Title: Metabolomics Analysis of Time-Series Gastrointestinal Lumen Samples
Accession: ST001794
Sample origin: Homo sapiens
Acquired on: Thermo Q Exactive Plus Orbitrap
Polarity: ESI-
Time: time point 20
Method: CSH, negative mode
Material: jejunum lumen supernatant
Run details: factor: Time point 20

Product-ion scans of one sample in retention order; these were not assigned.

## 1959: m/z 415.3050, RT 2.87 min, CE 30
{"peak_list": {"314.8713": 100.0, "378.8643": 62.2, "332.8819": 25.1, "200.8400": 13.3, "174.0782": 13.2, "230.1613": 12.1}}

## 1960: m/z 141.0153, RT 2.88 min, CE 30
{"peak_list": {"80.9897": 100.0, "70.6353": 81.1}}

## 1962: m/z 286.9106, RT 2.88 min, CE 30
{"peak_list": {"232.9235": 100.0, "214.9128": 6.6}}

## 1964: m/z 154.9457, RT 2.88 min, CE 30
{"peak_list": {"154.9457": 100.0, "72.9914": 0.7, "141.9805": 0.5}}

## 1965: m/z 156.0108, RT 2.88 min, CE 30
{"peak_list": {"156.0108": 100.0, "92.0489": 48.5}}

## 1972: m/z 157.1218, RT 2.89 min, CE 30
{"peak_list": {"157.1217": 100.0, "113.9246": 24.9, "98.9375": 6.4, "93.0522": 3.7, "96.9751": 2.3, "113.0960": 1.7}}

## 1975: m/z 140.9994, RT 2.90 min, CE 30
{"peak_list": {"81.2290": 100.0, "86.3372": 90.2, "127.6343": 89.5, "96.2174": 84.2, "102.8423": 83.6, "83.6009": 81.3, "75.5154": 77.3, "97.5910": 75.6, "105.0209": 74.3, "72.4439": 72.3}}

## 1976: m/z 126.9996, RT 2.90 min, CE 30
{"peak_list": {"81.3080": 100.0}}

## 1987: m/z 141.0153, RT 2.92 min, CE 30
{"peak_list": {"79.4437": 100.0, "85.2096": 89.2, "103.8532": 83.6}}

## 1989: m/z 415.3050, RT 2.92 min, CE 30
{"peak_list": {"314.8722": 100.0, "378.8643": 17.5, "332.8853": 13.2, "201.1782": 9.6, "365.2802": 8.2, "294.2361": 7.7, "133.8705": 7.0}}

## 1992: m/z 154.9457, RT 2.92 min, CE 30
{"peak_list": {"154.9457": 100.0, "72.9913": 1.1}}

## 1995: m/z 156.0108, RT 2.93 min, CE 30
{"peak_list": {"156.0108": 100.0, "92.0489": 43.8, "79.9794": 2.2}}

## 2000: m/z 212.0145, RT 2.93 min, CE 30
{"peak_list": {"148.1115": 100.0, "146.0958": 43.1, "140.9998": 34.1, "92.0488": 31.4, "136.0419": 22.5, "156.0109": 21.5, "134.0262": 5.4, "212.0161": 4.8}}

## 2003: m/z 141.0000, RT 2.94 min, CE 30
{"peak_list": {"113.2832": 100.0, "95.6504": 98.7, "108.4901": 95.7, "134.9281": 95.7}}

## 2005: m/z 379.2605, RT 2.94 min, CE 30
{"peak_list": {"314.8719": 100.0, "283.2640": 89.8, "317.1918": 62.9, "203.0208": 56.6}}

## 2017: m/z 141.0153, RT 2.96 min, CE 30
{"peak_list": {"134.0670": 100.0}}

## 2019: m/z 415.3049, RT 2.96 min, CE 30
{"peak_list": {"314.8722": 100.0, "378.8625": 39.6, "332.8823": 36.8, "93.9176": 8.0}}

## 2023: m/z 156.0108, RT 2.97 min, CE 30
{"peak_list": {"156.0108": 100.0, "92.0489": 48.4, "79.9795": 4.3, "78.9716": 3.5}}

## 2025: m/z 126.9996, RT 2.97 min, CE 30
{"peak_list": {"88.2712": 100.0, "117.3616": 82.3}}

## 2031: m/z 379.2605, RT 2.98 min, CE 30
{"peak_list": {"283.2622": 100.0, "199.4082": 90.1, "314.8736": 49.1, "330.5211": 46.4, "284.0456": 46.2, "220.7032": 45.0, "134.7700": 42.8, "128.2126": 41.4, "91.4752": 37.2}}

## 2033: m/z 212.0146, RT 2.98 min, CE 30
{"peak_list": {"148.1115": 100.0, "146.0958": 47.7, "140.9999": 32.2, "92.0489": 31.8, "136.0421": 22.6, "156.0109": 22.4, "134.0265": 5.1}}

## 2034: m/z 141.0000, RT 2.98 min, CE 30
{"peak_list": {"74.2109": 100.0, "102.7764": 94.9, "141.0006": 92.0, "123.9660": 83.0}}

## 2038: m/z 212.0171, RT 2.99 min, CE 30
{"peak_list": {"148.1114": 100.0, "146.0958": 47.3, "140.9998": 33.5, "92.0489": 32.4, "136.0418": 25.7, "156.0106": 22.5, "134.0266": 7.0}}

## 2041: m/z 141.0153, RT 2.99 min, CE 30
{"peak_list": {"78.7403": 100.0, "81.5194": 96.7}}

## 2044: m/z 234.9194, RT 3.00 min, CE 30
{"peak_list": {"234.9199": 100.0, "216.9091": 58.3, "214.9132": 20.7, "207.9500": 3.6}}

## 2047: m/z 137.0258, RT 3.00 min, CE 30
{"peak_list": {"94.9790": 100.0, "76.9684": 11.1, "85.3180": 8.7}}

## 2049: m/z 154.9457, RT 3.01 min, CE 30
{"peak_list": {"154.9457": 100.0, "72.9913": 2.0}}

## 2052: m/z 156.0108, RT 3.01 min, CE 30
{"peak_list": {"156.0108": 100.0, "92.0489": 44.6, "78.9717": 2.4}}

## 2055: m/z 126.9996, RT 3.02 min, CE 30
{"peak_list": {"90.1917": 100.0, "82.3267": 96.3, "107.2072": 89.3, "111.9475": 87.7}}

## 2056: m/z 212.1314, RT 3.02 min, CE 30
{"peak_list": {"148.1115": 100.0, "146.0958": 45.7, "140.9999": 29.1, "92.0489": 27.4, "156.0107": 19.5, "136.0420": 18.6, "134.0265": 6.0}}

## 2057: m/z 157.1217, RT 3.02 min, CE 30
{"peak_list": {"157.1218": 100.0, "113.9244": 22.4, "93.0521": 4.8, "98.9373": 2.6, "75.0069": 2.5, "96.9744": 1.8}}

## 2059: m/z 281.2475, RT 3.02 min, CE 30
{"peak_list": {"281.2474": 100.0, "201.5121": 1.0}}

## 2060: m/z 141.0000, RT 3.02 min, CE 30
{"peak_list": {"98.9545": 100.0, "118.1452": 99.1, "92.6161": 97.5, "80.8633": 91.2, "89.8821": 89.3}}

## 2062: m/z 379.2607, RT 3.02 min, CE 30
{"peak_list": {"283.2642": 100.0, "314.8755": 38.5, "186.9321": 30.9, "308.2846": 28.6, "71.0368": 23.8}}

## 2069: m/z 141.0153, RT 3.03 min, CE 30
{"peak_list": {"132.8499": 100.0, "113.9337": 95.7, "126.8679": 93.1, "88.9407": 92.8, "94.9737": 92.5, "126.0820": 91.4, "119.0786": 89.9, "102.0279": 89.7, "70.9640": 87.4, "108.9918": 82.6}}

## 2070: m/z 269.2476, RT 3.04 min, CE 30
{"peak_list": {"269.2476": 100.0, "269.3176": 1.0}}

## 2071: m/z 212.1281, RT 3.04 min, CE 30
{"peak_list": {"148.1115": 100.0, "146.0958": 47.0, "140.9999": 33.5, "92.0489": 30.1, "136.0420": 23.8, "156.0108": 20.8, "197.9317": 5.9, "134.0264": 4.5}}

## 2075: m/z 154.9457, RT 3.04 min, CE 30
{"peak_list": {"154.9457": 100.0, "72.9916": 1.3, "104.1209": 1.2}}

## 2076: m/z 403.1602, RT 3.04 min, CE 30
{"peak_list": {"197.6630": 100.0, "197.6850": 47.3, "232.4780": 19.8}}

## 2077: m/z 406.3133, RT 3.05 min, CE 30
{"peak_list": {"218.5444": 100.0, "377.7203": 98.4, "100.1127": 87.6}}

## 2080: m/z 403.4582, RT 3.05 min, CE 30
{"peak_list": {"197.6929": 100.0, "304.2042": 31.2, "183.5025": 22.6, "379.0659": 21.8, "206.8068": 21.3}}

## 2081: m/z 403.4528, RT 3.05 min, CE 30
{"peak_list": {"197.8747": 100.0, "197.8967": 37.4, "304.2290": 28.1, "204.7820": 26.7, "83.8999": 21.4}}

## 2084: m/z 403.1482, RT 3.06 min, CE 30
{"peak_list": {"304.2271": 100.0, "301.8519": 99.9, "338.0429": 98.3, "257.0420": 98.1, "376.2362": 85.7}}

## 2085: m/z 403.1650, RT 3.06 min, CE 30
{"peak_list": {"201.1791": 100.0, "304.2104": 71.9, "91.2772": 67.3, "103.1869": 66.4, "75.1286": 63.5, "117.4757": 57.1, "119.4976": 55.8}}

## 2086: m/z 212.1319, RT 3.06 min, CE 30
{"peak_list": {"148.1116": 100.0, "146.0958": 44.5, "140.9999": 30.8, "92.0490": 28.7, "136.0421": 20.9, "156.0110": 19.9, "212.1346": 7.0, "134.0264": 4.9}}

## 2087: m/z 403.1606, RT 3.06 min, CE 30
{"peak_list": {"269.2468": 100.0, "319.3285": 68.7, "203.0319": 66.0, "88.1197": 62.0, "94.0487": 55.3}}

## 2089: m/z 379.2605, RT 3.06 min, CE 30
{"peak_list": {"201.1832": 100.0, "283.2641": 84.7, "104.2447": 72.9, "237.2179": 72.5}}

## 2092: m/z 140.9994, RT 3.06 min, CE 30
{"peak_list": {"77.8589": 100.0, "112.7340": 81.1, "89.1053": 78.4}}

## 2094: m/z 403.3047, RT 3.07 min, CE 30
{"peak_list": {"197.8540": 100.0, "128.6081": 23.3, "221.3335": 23.1, "102.4758": 19.2, "87.7824": 18.8}}

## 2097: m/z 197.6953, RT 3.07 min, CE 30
{"peak_list": {"134.0960": 100.0, "132.0801": 62.3, "90.8854": 45.2, "118.8742": 36.5}}

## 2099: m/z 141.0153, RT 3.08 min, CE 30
{"peak_list": {"100.8996": 100.0, "79.4829": 76.6}}

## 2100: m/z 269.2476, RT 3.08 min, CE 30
{"peak_list": {"269.2475": 100.0, "269.2213": 2.2, "269.1789": 0.6, "269.3353": 0.6}}

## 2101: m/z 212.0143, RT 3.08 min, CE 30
{"peak_list": {"148.1115": 100.0, "146.0958": 47.1, "140.9998": 35.8, "92.0489": 33.7, "136.0419": 24.8, "156.0108": 20.7, "134.0267": 6.7}}

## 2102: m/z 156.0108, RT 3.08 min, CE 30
{"peak_list": {"156.0109": 100.0, "92.0489": 47.2, "79.9795": 2.1, "78.9717": 2.0}}

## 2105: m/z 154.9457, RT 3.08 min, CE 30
{"peak_list": {"154.9457": 100.0, "72.9915": 1.4}}

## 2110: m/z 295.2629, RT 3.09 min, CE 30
{"peak_list": {"295.2630": 100.0, "276.8773": 8.7, "234.9200": 5.9, "201.0807": 2.2, "252.9294": 1.3, "204.8986": 1.1}}

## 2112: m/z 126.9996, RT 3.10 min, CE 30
{"peak_list": {"76.4782": 100.0, "118.9720": 86.4}}

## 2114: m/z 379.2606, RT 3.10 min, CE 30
{"peak_list": {"283.2625": 100.0, "201.1862": 38.6, "203.4781": 20.8, "194.9498": 20.1, "148.6361": 19.3, "155.4307": 17.9, "181.4820": 17.6}}

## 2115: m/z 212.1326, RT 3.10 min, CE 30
{"peak_list": {"148.1115": 100.0, "146.0958": 44.1, "140.9998": 37.7, "92.0489": 33.0, "136.0421": 26.5, "156.0110": 22.6, "134.0263": 5.5, "197.2009": 5.1}}

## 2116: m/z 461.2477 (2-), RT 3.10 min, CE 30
{"peak_list": {"152.9942": 100.0, "279.2317": 96.2, "280.2347": 11.0, "78.9575": 10.5}}

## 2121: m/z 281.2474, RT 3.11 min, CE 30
{"peak_list": {"281.2475": 100.0, "281.1960": 1.0, "281.1521": 0.8}}

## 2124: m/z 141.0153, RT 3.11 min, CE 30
{"peak_list": {"114.8924": 100.0, "114.8836": 98.2, "136.9951": 94.2, "101.0602": 94.1, "126.0643": 94.0, "117.0994": 93.6, "85.9101": 88.4, "115.8644": 86.2, "96.9184": 85.5, "109.9513": 85.2}}

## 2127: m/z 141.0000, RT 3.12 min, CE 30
{"peak_list": {"126.2593": 100.0, "74.3511": 89.8, "94.0564": 89.7, "93.9214": 89.2}}

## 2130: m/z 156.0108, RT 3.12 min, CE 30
{"peak_list": {"156.0109": 100.0, "92.0489": 44.7}}

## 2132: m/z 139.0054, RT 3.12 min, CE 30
{"peak_list": {"96.9583": 100.0, "139.0058": 36.4, "81.0328": 7.8, "103.0365": 5.3}}

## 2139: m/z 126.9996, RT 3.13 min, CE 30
{"peak_list": {"83.6601": 100.0}}

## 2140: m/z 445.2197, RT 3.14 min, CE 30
{"peak_list": {"331.2671": 100.0, "281.7202": 59.2, "409.2549": 56.8, "313.2531": 56.3, "107.1003": 53.0, "217.8419": 51.0, "76.9273": 48.7}}

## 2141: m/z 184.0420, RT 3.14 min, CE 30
{"peak_list": {"184.0420": 100.0, "166.0310": 8.6, "76.9685": 6.5, "94.9789": 2.3, "122.1637": 1.7, "119.9290": 1.7}}

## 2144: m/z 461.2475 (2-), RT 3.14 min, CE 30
{"peak_list": {"152.9943": 100.0, "279.2318": 92.1, "199.2866": 9.4, "78.9576": 7.9, "280.2368": 5.9, "199.3038": 4.8, "140.2249": 4.8, "187.6776": 4.8, "646.8092": 4.6, "234.6044": 4.6}}

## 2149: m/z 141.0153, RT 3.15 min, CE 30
{"peak_list": {"81.1345": 100.0, "99.3893": 87.5, "82.3900": 82.3, "136.9307": 78.0, "93.4103": 77.7}}

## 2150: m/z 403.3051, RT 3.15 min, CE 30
{"peak_list": {"403.3084": 100.0, "366.1084": 15.0, "272.0362": 13.9, "331.2658": 13.3}}

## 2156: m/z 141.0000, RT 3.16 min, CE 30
{"peak_list": {"121.1126": 100.0, "95.8948": 96.2, "109.0546": 87.5, "126.8589": 86.2, "73.0717": 85.8, "94.0857": 84.5, "118.8716": 84.0, "132.0467": 80.0, "76.9526": 77.5, "109.0411": 76.7}}

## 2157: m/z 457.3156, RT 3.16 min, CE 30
{"peak_list": {"392.8492": 100.0, "109.0443": 22.1, "145.8822": 19.9, "150.1945": 18.1}}

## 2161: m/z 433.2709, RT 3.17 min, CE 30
{"peak_list": {"296.7852": 100.0, "304.2023": 92.1, "137.8628": 72.7, "163.1716": 69.9}}

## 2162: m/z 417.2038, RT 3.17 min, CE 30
{"peak_list": {"334.8418": 100.0, "314.8727": 99.3, "262.2972": 91.6, "316.8696": 86.8, "382.4323": 83.8, "232.8364": 82.4, "350.7049": 81.1, "102.0817": 64.5}}

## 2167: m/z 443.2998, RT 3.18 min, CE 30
{"peak_list": {"203.0332": 100.0, "392.8477": 85.2, "383.2292": 82.3, "100.0491": 54.3, "73.0587": 50.6, "334.2294": 49.1}}

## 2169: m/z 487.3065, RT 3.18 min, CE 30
{"peak_list": {"283.2643": 100.0, "344.8764": 75.7, "202.2101": 75.6, "459.8447": 59.4, "281.2478": 50.2, "111.9574": 48.0}}

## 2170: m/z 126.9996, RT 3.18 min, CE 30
{"peak_list": {"71.3854": 100.0, "123.2699": 88.6, "82.2434": 76.6, "88.0436": 76.1}}

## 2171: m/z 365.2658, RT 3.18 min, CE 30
{"peak_list": {"283.2631": 100.0, "365.2656": 16.7}}

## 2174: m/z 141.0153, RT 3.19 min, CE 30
{"peak_list": {"114.4917": 100.0, "90.5227": 93.6}}

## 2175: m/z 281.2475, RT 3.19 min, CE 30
{"peak_list": {"281.2474": 100.0, "197.9578": 1.5}}

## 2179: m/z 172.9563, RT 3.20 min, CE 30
{"peak_list": {"154.9457": 100.0, "172.9564": 20.3}}

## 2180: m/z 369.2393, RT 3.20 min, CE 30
{"peak_list": {"304.1956": 100.0, "323.3314": 56.3, "156.8252": 56.0, "228.8694": 44.9}}

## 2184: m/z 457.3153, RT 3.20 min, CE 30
{"peak_list": {"172.9563": 100.0, "154.9459": 86.6, "304.1974": 24.2, "401.9189": 17.6, "352.7602": 15.0}}

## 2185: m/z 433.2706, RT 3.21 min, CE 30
{"peak_list": {"283.2651": 100.0, "351.2508": 49.7, "126.9997": 19.6, "365.2677": 17.6, "99.1318": 15.2, "335.3327": 14.3, "390.9035": 14.3, "223.2007": 12.6, "70.9345": 11.6}}

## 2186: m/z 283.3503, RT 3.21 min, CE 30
{"peak_list": {"70.8139": 100.0}}

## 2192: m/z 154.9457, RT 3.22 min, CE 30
{"peak_list": {"154.9458": 100.0}}

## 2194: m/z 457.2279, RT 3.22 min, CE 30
{"peak_list": {"172.9565": 100.0, "154.9455": 77.4, "198.0925": 20.1, "283.2631": 19.8, "392.8511": 6.4, "304.2175": 5.3}}

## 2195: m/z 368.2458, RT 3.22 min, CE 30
{"peak_list": {"284.2684": 100.0, "190.0605": 64.6, "275.7079": 58.1, "86.9139": 52.5, "116.8751": 51.3}}

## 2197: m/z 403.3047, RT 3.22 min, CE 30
{"peak_list": {"403.3074": 100.0, "387.2743": 13.2, "283.2647": 11.4, "331.2669": 9.2, "284.2688": 7.9, "120.9730": 6.4, "245.0936": 6.0, "148.8849": 5.2}}

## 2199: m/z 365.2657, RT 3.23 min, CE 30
{"peak_list": {"283.2630": 100.0, "365.2656": 21.2}}

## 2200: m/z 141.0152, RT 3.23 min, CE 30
{"peak_list": {"86.7399": 100.0, "96.1124": 95.4, "100.5912": 92.0, "77.7799": 86.4, "122.7622": 85.7, "107.3338": 85.7, "73.1380": 77.9}}

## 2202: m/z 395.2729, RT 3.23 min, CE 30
{"peak_list": {"374.1768": 100.0, "73.5170": 90.2, "94.6372": 82.8, "74.3814": 79.6, "99.0546": 78.9}}

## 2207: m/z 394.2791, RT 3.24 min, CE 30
{"peak_list": {"200.8796": 100.0, "72.2853": 86.8, "108.2651": 79.8}}

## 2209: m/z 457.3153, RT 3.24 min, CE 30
{"peak_list": {"172.9561": 100.0, "154.9461": 69.9, "392.8503": 37.4, "283.2634": 9.8, "300.0418": 9.6, "201.2050": 9.5, "131.9817": 8.9, "359.7181": 8.1, "223.9179": 7.6}}

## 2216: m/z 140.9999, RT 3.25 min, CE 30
{"peak_list": {"113.4955": 100.0, "79.5060": 80.1, "110.6041": 75.3, "122.1815": 75.1, "87.0123": 73.6}}

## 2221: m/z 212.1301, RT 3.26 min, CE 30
{"peak_list": {"148.1115": 100.0, "146.0958": 47.1, "140.9999": 34.8, "92.0489": 34.3, "136.0420": 27.3, "156.0110": 23.1, "134.0265": 5.1}}

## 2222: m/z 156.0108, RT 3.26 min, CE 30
{"peak_list": {"156.0109": 100.0, "92.0489": 44.7, "78.9718": 2.3}}

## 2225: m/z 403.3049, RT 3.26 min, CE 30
{"peak_list": {"316.7747": 100.0, "304.2097": 97.4, "189.2281": 88.4, "359.9081": 82.0}}

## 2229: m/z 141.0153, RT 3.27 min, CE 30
{"peak_list": {"86.8896": 100.0}}
